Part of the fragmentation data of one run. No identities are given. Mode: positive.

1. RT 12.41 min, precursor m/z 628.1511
167.055 (0.12)
223.063 (0.52)
224.064 (0.07)
225.044 (0.41)
281.049 (0.12)
285.009 (0.46)
286.013 (0.12)
297.079 (0.09)
299.061 (0.62)
300.064 (0.15)
301.058 (0.12)
303.016 (0.11)
355.069 (1.00)
356.071 (0.28)
357.069 (0.16)
359.031 (0.31)
371.104 (0.17)
373.085 (0.10)

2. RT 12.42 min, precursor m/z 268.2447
98.063 (0.10)
121.103 (0.10)
126.091 (0.05)
140.108 (0.14)
167.117 (0.16)
168.102 (0.26)
179.115 (0.05)
207.146 (0.17)
225.158 (1.00)
226.162 (0.12)

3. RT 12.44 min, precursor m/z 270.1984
98.063 (0.05)
126.089 (0.10)
140.107 (0.15)
167.115 (0.19)
168.103 (0.26)
169.089 (0.07)
169.103 (0.06)
179.118 (0.11)
207.146 (0.13)
212.132 (0.05)
225.123 (0.05)
225.158 (1.00)
226.144 (0.19)
226.163 (0.15)

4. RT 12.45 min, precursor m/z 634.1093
223.064 (0.45)
224.064 (0.45)
225.060 (0.44)
226.049 (0.30)
227.040 (0.30)
287.008 (0.43)
299.061 (0.37)
300.064 (0.45)
301.059 (0.68)
302.058 (0.31)
355.070 (0.50)
356.068 (0.69)
357.068 (1.00)
358.068 (0.70)
359.064 (0.30)
361.027 (0.54)
362.027 (0.50)
373.098 (0.34)

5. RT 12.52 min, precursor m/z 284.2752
96.088 (0.08)
102.093 (0.14)
111.105 (0.08)
123.084 (0.09)
123.118 (0.10)
158.157 (0.17)
179.116 (0.11)
203.142 (0.09)
207.150 (0.14)
216.095 (0.08)
225.108 (0.10)
225.157 (0.74)
228.233 (1.00)
229.239 (0.10)
238.111 (0.09)
239.130 (0.08)
243.166 (0.10)
256.264 (0.08)

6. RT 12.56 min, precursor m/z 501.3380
139.072 (0.31)
141.101 (0.34)
195.045 (0.34)
209.076 (0.34)
247.116 (0.31)
326.179 (0.61)
337.205 (0.31)
351.058 (0.31)
376.312 (1.00)
387.278 (0.36)
399.286 (0.45)
400.280 (0.40)
446.370 (0.66)
461.274 (0.49)
462.272 (0.32)
485.311 (0.36)
499.243 (0.49)
499.280 (0.74)

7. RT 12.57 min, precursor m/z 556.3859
136.062 (1.00)
137.064 (0.06)
148.061 (0.09)
204.124 (0.21)
335.293 (0.13)
487.376 (0.16)
488.358 (0.30)
489.367 (0.11)

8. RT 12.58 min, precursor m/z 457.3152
102.130 (0.66)
111.040 (0.51)
151.105 (0.51)
170.131 (0.52)
197.072 (0.57)
207.097 (0.44)
211.101 (0.67)
225.106 (0.88)
241.124 (0.74)
252.091 (0.45)
295.148 (0.81)
304.219 (0.46)
312.165 (0.48)
325.157 (0.55)
329.148 (0.51)
329.171 (0.93)
399.275 (1.00)
400.287 (0.55)

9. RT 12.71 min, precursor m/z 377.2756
115.077 (0.45)
126.092 (0.67)
132.988 (0.44)
149.027 (0.65)
157.101 (0.49)
179.161 (0.40)
229.104 (0.44)
264.184 (0.57)
271.107 (0.47)
283.109 (0.45)
291.165 (1.00)
295.252 (0.42)
315.260 (0.61)
321.236 (0.42)
327.267 (0.42)
375.102 (0.40)
375.302 (0.42)
375.332 (0.87)

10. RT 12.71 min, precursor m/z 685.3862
209.081 (0.41)
223.072 (0.46)
251.093 (0.37)
261.108 (0.45)
440.200 (0.40)
445.264 (0.41)
453.314 (0.41)
495.270 (0.55)
496.281 (0.67)
497.286 (0.46)
551.329 (0.38)
553.332 (0.96)
592.274 (0.36)
607.389 (0.38)
608.380 (0.47)
609.392 (1.00)
682.274 (0.49)
683.270 (0.41)

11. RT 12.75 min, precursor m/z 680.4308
379.281 (0.05)
383.157 (0.04)
439.203 (0.15)
440.211 (0.05)
495.264 (1.00)
495.329 (0.07)
496.265 (0.27)
497.266 (0.09)
551.329 (0.69)
552.335 (0.21)
553.348 (0.07)
560.515 (0.05)
607.393 (0.56)
608.393 (0.37)
609.399 (0.06)
663.459 (0.44)
664.450 (0.13)
677.435 (0.04)

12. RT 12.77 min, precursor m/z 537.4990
254.252 (0.05)
281.294 (0.09)
282.279 (1.00)
283.281 (0.25)
299.305 (0.16)
300.309 (0.06)

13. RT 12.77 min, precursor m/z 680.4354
123.039 (0.13)
147.117 (0.06)
161.098 (0.06)
221.089 (0.07)
263.157 (0.06)
383.164 (0.07)
439.203 (0.17)
495.268 (1.00)
496.267 (0.11)
551.325 (0.94)
552.333 (0.52)
591.278 (0.06)
607.328 (0.06)
607.388 (0.75)
608.275 (0.06)
608.402 (0.30)
663.448 (0.30)
664.452 (0.11)

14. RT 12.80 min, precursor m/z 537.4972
254.243 (0.06)
281.291 (0.18)
282.278 (1.00)
283.280 (0.24)
299.305 (0.16)

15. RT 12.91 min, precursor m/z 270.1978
98.059 (0.11)
112.076 (0.08)
123.080 (0.05)
139.113 (0.04)
140.109 (0.23)
165.144 (0.05)
167.116 (0.21)
168.103 (0.47)
207.147 (0.27)
208.153 (0.12)
225.159 (1.00)
226.154 (0.14)
227.153 (0.10)

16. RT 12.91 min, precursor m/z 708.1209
167.059 (0.24)
223.062 (0.30)
224.065 (0.22)
225.060 (0.35)
285.010 (0.34)
286.008 (0.24)
287.007 (0.30)
299.060 (0.45)
301.057 (0.26)
302.057 (0.23)
355.071 (0.45)
356.069 (0.48)
357.068 (1.00)
358.071 (0.42)
359.028 (0.35)
361.024 (0.43)
362.026 (0.29)
431.083 (0.27)

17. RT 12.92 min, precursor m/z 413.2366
96.059 (0.07)
123.050 (0.08)
147.121 (0.10)
165.047 (0.07)
171.014 (0.12)
189.016 (0.42)
205.116 (0.11)
251.087 (0.09)
253.155 (0.08)
258.096 (0.08)
277.101 (0.07)
301.142 (1.00)
302.144 (0.15)
309.192 (0.08)
319.153 (0.13)
338.125 (0.07)
353.234 (0.08)
364.182 (0.09)

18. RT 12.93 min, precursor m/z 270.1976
112.074 (0.06)
112.096 (0.04)
124.078 (0.04)
140.105 (0.29)
150.096 (0.05)
150.136 (0.04)
167.118 (0.15)
168.101 (0.25)
169.083 (0.04)
169.101 (0.07)
207.148 (0.21)
208.159 (0.08)
224.127 (0.10)
225.118 (0.05)
225.160 (1.00)
226.166 (0.17)
227.142 (0.04)
227.174 (0.04)

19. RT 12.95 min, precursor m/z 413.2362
171.004 (0.09)
189.014 (0.36)
301.140 (1.00)
302.146 (0.05)
303.138 (0.04)

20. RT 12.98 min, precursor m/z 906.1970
167.054 (0.31)
221.083 (0.17)
225.042 (0.37)
239.094 (0.82)
240.095 (0.13)
295.102 (0.13)
299.060 (0.62)
300.062 (0.18)
355.069 (1.00)
356.069 (0.35)
357.066 (0.18)
359.027 (0.69)
360.027 (0.23)
361.026 (0.12)
373.078 (0.12)
429.087 (0.98)
430.087 (0.36)
431.084 (0.19)

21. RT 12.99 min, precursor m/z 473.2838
165.036 (0.04)
169.089 (0.04)
249.069 (0.39)
250.071 (0.08)
253.103 (0.05)
291.112 (0.07)
305.129 (0.69)
306.134 (0.18)
307.130 (0.05)
309.125 (0.05)
347.177 (0.14)
361.192 (1.00)
362.195 (0.24)
413.264 (0.06)
415.275 (0.05)
417.257 (0.15)
418.263 (0.08)
471.333 (0.06)

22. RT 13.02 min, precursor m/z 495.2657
102.131 (1.00)
123.045 (0.39)
123.119 (0.45)
147.114 (0.41)
164.112 (0.52)
195.103 (0.36)
202.882 (0.39)
227.020 (0.51)
307.143 (0.52)
353.032 (0.37)
367.192 (0.39)
381.299 (0.45)
413.249 (0.37)
439.225 (0.46)
475.237 (0.52)
493.204 (0.42)
493.324 (0.50)
493.516 (0.44)

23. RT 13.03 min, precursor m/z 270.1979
112.075 (0.06)
126.093 (0.12)
140.106 (0.23)
167.115 (0.24)
168.101 (0.51)
169.088 (0.08)
179.127 (0.04)
207.149 (0.35)
208.153 (0.10)
224.123 (0.07)
225.159 (1.00)
226.160 (0.33)

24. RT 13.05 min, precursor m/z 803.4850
120.051 (0.04)
144.052 (0.05)
189.016 (0.22)
217.046 (0.05)
219.172 (0.50)
220.177 (0.09)
231.061 (0.04)
247.133 (0.04)
253.098 (0.05)
301.144 (0.32)
302.147 (0.07)
313.190 (0.05)
337.153 (0.04)
413.265 (1.00)
414.264 (0.25)
422.102 (0.05)
437.249 (0.04)
801.653 (0.05)

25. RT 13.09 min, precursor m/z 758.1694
149.051 (0.18)
167.054 (0.44)
225.043 (0.41)
239.097 (0.37)
240.093 (0.15)
281.047 (0.26)
299.059 (1.00)
300.059 (0.15)
301.062 (0.22)
341.016 (0.20)
344.976 (0.32)
355.066 (0.25)
359.028 (0.91)
360.032 (0.21)
415.035 (0.52)
416.039 (0.31)
429.090 (0.57)
503.106 (0.25)

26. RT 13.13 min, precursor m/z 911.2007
167.056 (0.45)
221.081 (0.34)
225.042 (0.48)
227.036 (0.25)
239.094 (0.96)
240.095 (0.47)
299.060 (0.77)
300.059 (0.42)
301.057 (0.28)
355.067 (1.00)
356.068 (0.70)
357.064 (0.59)
359.028 (0.49)
360.026 (0.36)
429.085 (0.75)
430.086 (0.54)
431.087 (0.51)
432.087 (0.46)

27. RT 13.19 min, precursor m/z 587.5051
123.119 (0.42)
193.087 (0.90)
197.075 (0.51)
212.098 (0.44)
217.020 (0.48)
226.145 (0.48)
297.232 (0.44)
311.112 (0.47)
322.144 (0.59)
342.159 (0.56)
363.148 (0.50)
385.252 (0.44)
385.285 (0.48)
431.281 (0.55)
469.202 (0.59)
531.486 (0.56)
538.775 (0.43)
585.483 (1.00)

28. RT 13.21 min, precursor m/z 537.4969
121.055 (0.08)
123.084 (0.07)
181.077 (0.09)
235.133 (0.07)
254.250 (0.12)
255.246 (0.11)
267.035 (0.12)
271.268 (0.08)
281.290 (0.26)
282.279 (1.00)
283.282 (0.30)
286.042 (0.08)
299.305 (0.31)
377.227 (0.08)
392.304 (0.06)
535.299 (0.07)
535.330 (0.11)
535.371 (0.10)

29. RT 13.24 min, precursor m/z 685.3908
153.054 (0.53)
179.067 (0.50)
193.084 (0.77)
227.196 (1.00)
243.051 (0.52)
265.138 (0.58)
283.127 (0.52)
283.288 (0.51)
291.208 (0.69)
300.055 (0.70)
359.023 (0.86)
411.331 (0.58)
428.167 (0.50)
496.281 (0.95)
497.278 (0.54)
553.342 (0.94)
625.272 (0.63)
683.401 (0.49)

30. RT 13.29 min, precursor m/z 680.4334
227.198 (0.22)
383.141 (0.05)
439.201 (0.32)
440.208 (0.08)
495.265 (0.98)
496.267 (0.36)
497.275 (0.07)
551.327 (1.00)
552.331 (0.31)
553.337 (0.05)
607.391 (0.77)
608.396 (0.29)
609.397 (0.08)
642.472 (0.06)
663.453 (0.53)
664.460 (0.21)
665.449 (0.05)

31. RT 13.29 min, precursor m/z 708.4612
317.005 (0.06)
358.075 (0.06)
439.196 (0.17)
495.267 (0.84)
495.332 (0.05)
496.274 (0.13)
497.271 (0.08)
551.329 (1.00)
552.333 (0.50)
553.332 (0.17)
607.391 (0.77)
608.394 (0.26)
609.398 (0.18)
663.451 (0.61)
664.453 (0.29)
665.457 (0.10)
705.513 (0.09)
706.498 (0.05)

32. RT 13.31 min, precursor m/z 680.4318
439.203 (0.22)
440.201 (0.05)
495.264 (1.00)
496.269 (0.32)
497.272 (0.06)
551.327 (0.85)
552.332 (0.29)
553.334 (0.08)
607.391 (0.74)
608.393 (0.32)
609.393 (0.07)
663.451 (0.55)
664.458 (0.18)
665.459 (0.05)

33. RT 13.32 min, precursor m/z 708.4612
316.997 (0.07)
353.205 (0.05)
356.067 (0.04)
371.232 (0.04)
439.209 (0.17)
495.263 (1.00)
496.271 (0.33)
497.272 (0.10)
551.325 (0.94)
552.329 (0.27)
553.331 (0.06)
607.390 (0.94)
608.395 (0.48)
609.393 (0.08)
663.446 (0.95)
664.457 (0.32)
665.454 (0.05)
706.511 (0.07)

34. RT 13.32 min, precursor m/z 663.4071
383.139 (0.05)
439.204 (0.24)
440.204 (0.07)
495.264 (1.00)
496.270 (0.30)
551.328 (0.57)
552.332 (0.21)
607.391 (0.32)
608.393 (0.11)

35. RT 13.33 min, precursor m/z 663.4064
327.079 (0.05)
383.137 (0.11)
439.202 (0.40)
440.209 (0.10)
495.263 (1.00)
496.268 (0.31)
551.327 (0.60)
552.329 (0.17)
607.388 (0.29)
608.395 (0.12)

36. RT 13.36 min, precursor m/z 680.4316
439.201 (0.23)
440.205 (0.06)
495.263 (1.00)
496.266 (0.28)
497.267 (0.07)
551.325 (0.87)
552.329 (0.29)
553.334 (0.06)
607.390 (0.63)
608.390 (0.22)
609.394 (0.05)
663.450 (0.36)
664.453 (0.15)

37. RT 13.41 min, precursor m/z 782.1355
223.062 (0.27)
285.008 (0.24)
287.004 (0.23)
299.061 (0.73)
300.060 (0.44)
301.058 (0.39)
355.068 (0.88)
356.068 (0.77)
357.067 (1.00)
358.068 (0.35)
359.029 (0.57)
359.068 (0.27)
360.031 (0.33)
361.023 (0.64)
362.022 (0.29)
371.102 (0.25)
373.097 (0.28)
447.118 (0.21)

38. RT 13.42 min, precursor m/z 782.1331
167.055 (0.41)
223.062 (0.46)
224.062 (0.29)
225.060 (0.27)
285.010 (0.26)
287.008 (0.35)
299.062 (0.66)
300.063 (0.34)
301.061 (0.48)
355.067 (0.98)
356.069 (0.94)
357.065 (1.00)
358.065 (0.42)
359.030 (0.29)
360.025 (0.31)
361.026 (0.61)
373.099 (0.48)
431.082 (0.47)

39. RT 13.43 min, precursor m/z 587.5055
125.059 (0.52)
127.118 (0.43)
137.053 (0.38)
151.148 (0.40)
173.019 (0.40)
181.158 (0.41)
185.110 (0.40)
197.075 (0.47)
213.023 (0.44)
269.137 (0.40)
281.206 (0.39)
318.985 (0.41)
346.199 (0.47)
393.176 (0.40)
439.242 (0.38)
529.459 (0.48)
584.879 (0.51)
585.437 (1.00)

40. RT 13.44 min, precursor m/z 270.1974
98.061 (0.08)
112.074 (0.05)
126.091 (0.06)
140.106 (0.18)
167.117 (0.21)
168.102 (0.39)
169.082 (0.05)
169.105 (0.07)
207.147 (0.21)
225.159 (1.00)
226.141 (0.13)
226.165 (0.17)
227.144 (0.05)

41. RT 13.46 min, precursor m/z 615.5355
109.112 (0.16)
136.111 (0.12)
191.024 (0.13)
222.114 (0.14)
225.103 (0.13)
256.142 (0.12)
261.131 (0.14)
269.141 (0.12)
269.242 (0.12)
295.106 (0.13)
343.174 (0.13)
413.293 (0.12)
476.385 (0.15)
497.240 (0.14)
529.876 (0.12)
559.519 (1.00)
613.480 (0.15)
613.541 (0.29)

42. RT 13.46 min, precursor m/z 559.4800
123.040 (0.23)
153.060 (0.23)
153.095 (0.29)
154.054 (0.22)
191.069 (0.19)
211.127 (0.26)
222.117 (0.23)
223.095 (0.20)
229.058 (0.28)
235.088 (0.22)
273.003 (0.22)
316.036 (0.21)
365.147 (0.24)
401.218 (0.35)
442.296 (0.21)
555.424 (0.47)
556.426 (1.00)
557.424 (0.38)

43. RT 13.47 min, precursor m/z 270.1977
98.059 (0.11)
99.065 (0.05)
112.076 (0.05)
123.110 (0.04)
126.093 (0.11)
140.109 (0.30)
150.092 (0.09)
167.116 (0.28)
168.102 (0.32)
169.088 (0.15)
179.114 (0.06)
207.148 (0.12)
225.159 (1.00)
226.146 (0.25)

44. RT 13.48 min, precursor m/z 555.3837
105.068 (0.47)
127.040 (0.59)
136.062 (0.89)
167.075 (0.45)
195.093 (0.44)
205.081 (0.73)
223.064 (0.44)
229.211 (0.79)
237.109 (0.55)
277.181 (0.46)
282.141 (0.44)
297.127 (0.42)
299.060 (0.56)
303.369 (0.43)
323.117 (0.57)
510.414 (0.56)
539.266 (0.43)
553.382 (1.00)

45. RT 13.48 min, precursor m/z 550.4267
101.055 (0.04)
117.052 (0.05)
161.134 (0.04)
171.136 (0.06)
214.113 (0.05)
227.202 (1.00)
228.202 (0.20)
296.117 (0.05)
297.094 (0.05)
306.213 (0.05)
381.183 (0.04)

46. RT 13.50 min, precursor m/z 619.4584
125.988 (0.16)
135.083 (0.15)
170.077 (0.15)
197.084 (0.17)
255.122 (0.14)
266.174 (1.00)
288.997 (0.15)
376.316 (0.64)
377.316 (0.44)
475.993 (0.26)
478.000 (0.18)
540.002 (0.35)
558.017 (0.16)
559.516 (0.31)
560.511 (0.17)
616.582 (0.89)
617.494 (0.33)
617.588 (0.21)

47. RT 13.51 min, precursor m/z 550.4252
101.073 (0.07)
119.086 (0.07)
171.138 (0.10)
173.077 (0.05)
173.156 (0.05)
180.109 (0.06)
181.087 (0.06)
192.178 (0.06)
193.121 (0.06)
227.200 (1.00)
228.199 (0.05)
229.061 (0.05)
265.150 (0.07)
291.125 (0.06)
293.114 (0.05)
296.250 (0.06)
337.205 (0.05)
547.437 (0.06)

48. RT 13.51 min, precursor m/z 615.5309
109.104 (1.00)
138.061 (0.94)
181.078 (0.56)
195.187 (0.52)
221.115 (0.50)
231.137 (0.70)
237.112 (0.50)
244.141 (0.57)
266.177 (0.73)
292.987 (0.57)
323.140 (0.52)
325.120 (0.55)
376.313 (0.79)
409.236 (0.68)
559.512 (0.94)
571.291 (0.76)
613.525 (0.52)
613.569 (0.72)

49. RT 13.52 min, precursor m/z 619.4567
137.052 (0.13)
179.072 (0.14)
266.169 (0.61)
267.175 (0.27)
291.953 (0.11)
349.963 (0.14)
376.315 (1.00)
377.317 (0.20)
455.984 (0.19)
477.992 (0.12)
503.317 (0.21)
539.999 (0.42)
559.512 (0.22)
615.600 (0.12)
616.584 (0.76)
617.428 (0.14)
617.473 (0.36)
617.583 (0.35)

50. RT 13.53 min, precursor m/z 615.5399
123.041 (0.83)
133.103 (0.58)
169.088 (0.55)
181.076 (0.53)
251.115 (0.54)
266.177 (1.00)
270.997 (0.54)
277.150 (0.50)
311.142 (0.70)
323.141 (0.70)
376.320 (0.99)
535.292 (0.58)
555.467 (0.60)
559.517 (0.71)
581.390 (0.49)
613.291 (0.49)
613.483 (0.67)
613.515 (0.70)

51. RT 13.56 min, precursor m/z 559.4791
99.047 (0.98)
113.056 (0.60)
118.090 (0.83)
136.067 (1.00)
166.056 (0.82)
181.085 (0.96)
182.086 (0.65)
209.078 (0.58)
269.135 (0.60)
282.128 (0.69)
309.144 (0.80)
341.143 (0.86)
346.170 (0.60)
373.195 (0.65)
462.275 (0.62)
503.398 (0.65)
541.421 (0.77)
557.305 (0.65)

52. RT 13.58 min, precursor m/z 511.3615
109.099 (0.22)
149.137 (0.16)
170.102 (0.16)
172.138 (0.19)
173.083 (0.25)
173.180 (0.15)
175.036 (0.19)
195.102 (0.16)
195.119 (0.17)
221.080 (0.20)
281.290 (0.16)
283.171 (0.16)
291.126 (0.17)
311.137 (0.20)
391.216 (0.19)
508.548 (1.00)
509.190 (0.17)
509.546 (0.85)

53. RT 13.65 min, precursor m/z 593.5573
167.101 (0.07)
168.104 (0.07)
213.110 (0.06)
226.175 (0.11)
233.074 (0.12)
242.286 (0.06)
251.166 (0.05)
275.121 (0.08)
277.145 (0.07)
304.111 (0.07)
309.328 (0.14)
310.309 (1.00)
327.333 (0.20)
329.114 (0.07)
425.246 (0.06)
441.308 (0.06)
575.000 (0.06)
591.495 (0.08)

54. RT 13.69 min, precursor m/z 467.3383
95.086 (0.77)
123.043 (0.79)
123.081 (0.62)
124.087 (0.61)
163.074 (0.75)
222.118 (0.59)
237.111 (0.72)
240.152 (0.62)
249.103 (0.55)
277.158 (0.67)
295.153 (1.00)
311.148 (0.55)
347.299 (0.56)
398.324 (0.56)
409.276 (0.67)
465.280 (0.55)
465.315 (0.66)

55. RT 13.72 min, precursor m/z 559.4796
167.108 (0.33)
188.038 (0.37)
191.128 (0.34)
191.184 (0.31)
193.052 (0.35)
211.082 (0.34)
232.064 (0.32)
237.112 (0.56)
239.122 (0.31)
249.145 (0.38)
257.156 (0.41)
295.111 (0.32)
350.985 (0.39)
407.216 (0.37)
493.267 (0.31)
557.435 (0.41)
557.463 (0.49)
557.499 (1.00)

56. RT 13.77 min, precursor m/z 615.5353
109.099 (0.37)
142.119 (0.35)
147.120 (0.35)
163.065 (0.37)
169.091 (0.54)
170.037 (0.53)
193.079 (0.34)
269.003 (0.37)
297.132 (0.44)
311.305 (0.43)
313.320 (0.36)
314.214 (0.37)
369.144 (0.39)
388.988 (0.36)
416.315 (0.47)
474.343 (0.43)
559.516 (1.00)
611.900 (0.54)

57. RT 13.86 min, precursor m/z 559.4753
111.079 (0.21)
152.100 (0.21)
167.144 (0.21)
180.070 (0.16)
215.176 (0.16)
256.118 (0.18)
271.161 (0.40)
273.174 (1.00)
274.181 (0.37)
283.111 (0.17)
319.104 (0.18)
365.128 (0.16)
426.211 (0.19)
499.386 (0.45)
500.377 (0.19)
506.250 (0.15)
533.009 (0.23)
557.485 (0.36)

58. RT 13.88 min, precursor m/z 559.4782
165.049 (0.25)
169.093 (0.30)
179.071 (0.33)
209.071 (0.24)
217.102 (0.23)
237.106 (0.25)
263.048 (0.25)
273.179 (1.00)
274.180 (0.27)
301.093 (0.26)
311.061 (0.28)
355.143 (0.24)
418.252 (0.26)
499.357 (0.42)
499.378 (0.48)
500.372 (0.38)
509.264 (0.28)
515.188 (0.22)

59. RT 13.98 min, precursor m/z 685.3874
101.068 (0.47)
157.122 (0.59)
161.089 (0.43)
181.082 (1.00)
197.080 (0.48)
207.109 (0.43)
209.074 (0.70)
213.077 (0.44)
275.082 (0.45)
283.126 (0.46)
294.222 (0.53)
309.152 (0.66)
349.193 (0.42)
497.321 (0.41)
534.392 (0.55)
619.499 (0.81)
625.342 (0.45)
629.632 (0.53)

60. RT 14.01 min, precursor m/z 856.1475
299.060 (0.34)
300.062 (0.28)
301.056 (0.27)
303.018 (0.18)
355.067 (0.54)
356.072 (0.42)
357.066 (1.00)
358.072 (0.37)
359.029 (0.26)
359.066 (0.27)
360.030 (0.17)
361.021 (0.35)
371.101 (0.18)
373.098 (0.24)
374.099 (0.24)
430.087 (0.21)
431.100 (0.17)
432.084 (0.23)

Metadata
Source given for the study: Colostethus panamansis
MS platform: maXis
Study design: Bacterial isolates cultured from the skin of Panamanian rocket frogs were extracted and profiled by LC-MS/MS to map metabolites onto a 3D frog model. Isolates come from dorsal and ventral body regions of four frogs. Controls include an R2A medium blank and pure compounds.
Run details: extract: ethyl acetate; medium: R2A broth; setting: dorsal skin
Study: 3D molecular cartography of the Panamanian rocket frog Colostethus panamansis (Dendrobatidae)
